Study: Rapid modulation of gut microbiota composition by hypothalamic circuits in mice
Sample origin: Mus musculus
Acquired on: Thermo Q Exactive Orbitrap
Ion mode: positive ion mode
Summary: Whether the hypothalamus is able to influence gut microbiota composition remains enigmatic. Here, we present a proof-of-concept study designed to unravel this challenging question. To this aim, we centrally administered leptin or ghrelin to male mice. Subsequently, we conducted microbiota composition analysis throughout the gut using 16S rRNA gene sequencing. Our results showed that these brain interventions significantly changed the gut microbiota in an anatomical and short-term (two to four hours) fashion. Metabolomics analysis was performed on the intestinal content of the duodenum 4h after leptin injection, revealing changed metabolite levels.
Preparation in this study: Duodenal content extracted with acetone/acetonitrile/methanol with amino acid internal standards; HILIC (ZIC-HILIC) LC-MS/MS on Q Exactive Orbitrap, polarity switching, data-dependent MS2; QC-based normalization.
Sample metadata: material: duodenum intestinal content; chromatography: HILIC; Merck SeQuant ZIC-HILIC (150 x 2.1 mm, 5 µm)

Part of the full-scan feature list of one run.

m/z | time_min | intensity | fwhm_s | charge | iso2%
311.1688 | 17.77 | 8.0e4 | 13 | - | -
358.2081 | 17.77 | 6.0e4 | 16 | - | -
156.1019 | 17.77 | 4.3e4 | 302 | - | -
303.1772 | 17.83 | 1.1e5 | 16 | - | -
138.1025 | 17.83 | 6.8e4 | 26 | - | -
331.1972 | 17.88 | 1.7e5 | 16 | - | -
132.0964 | 17.88 | 6.3e4 | 19 | - | -
332.1923 | 17.88 | 4.7e4 | 16 | - | -
114.0626 | 17.93 | 2.6e5 | 45 | - | -
167.1179 | 17.93 | 1.9e5 | 19 | - | -
513.3091 | 17.93 | 9.5e4 | 16 | - | -
132.0973 | 17.93 | 7.3e4 | 19 | - | -
176.1071 | 17.93 | 5.5e4 | 26 | - | -
122.0844 | 17.99 | 1.5e6 | 19 | - | -
137.0458 | 17.99 | 1.4e6 | 295 | - | -
111.0553 | 17.99 | 1.4e6 | 13 | - | -
120.0808 | 17.99 | 1.3e6 | 26 | 1 | -
162.0760 | 17.99 | 7.8e5 | 22 | 1 | -
86.0964 | 17.99 | 7.7e5 | 16 | - | -
156.0721 | 17.99 | 6.5e5 | 22 | - | -
176.1135 | 17.99 | 5.9e5 | 22 | - | -
302.2435 | 17.99 | 4.9e5 | 16 | 1 | -
118.0663 | 17.99 | 4.8e5 | 13 | - | -
227.1250 | 17.99 | 4.4e5 | 151 | 1 | -
94.0621 | 17.99 | 4.2e5 | 16 | - | -
180.0866 | 17.99 | 4.1e5 | 16 | - | -
111.0442 | 17.99 | 3.5e5 | 32 | - | -
75.0571 | 17.99 | 2.4e5 | 13 | - | -
134.0812 | 17.99 | 2.2e5 | 35 | - | -
75.0634 | 17.99 | 1.9e5 | 13 | - | -
133.0317 | 17.99 | 1.9e5 | 22 | - | -
173.1649 | 17.99 | 1.8e5 | 16 | - | -
89.0709 | 17.99 | 1.7e5 | 501 | - | -
129.0740 | 17.99 | 1.5e5 | 35 | - | -
91.0520 | 17.99 | 1.4e5 | 29 | - | -
138.1157 | 17.99 | 1.2e5 | 13 | - | -
152.0540 | 17.99 | 1.2e5 | 19 | - | -
114.0553 | 17.99 | 1.2e5 | 125 | - | -
121.0688 | 17.99 | 9.6e4 | 26 | - | -
114.0987 | 17.99 | 9.0e4 | 45 | - | -
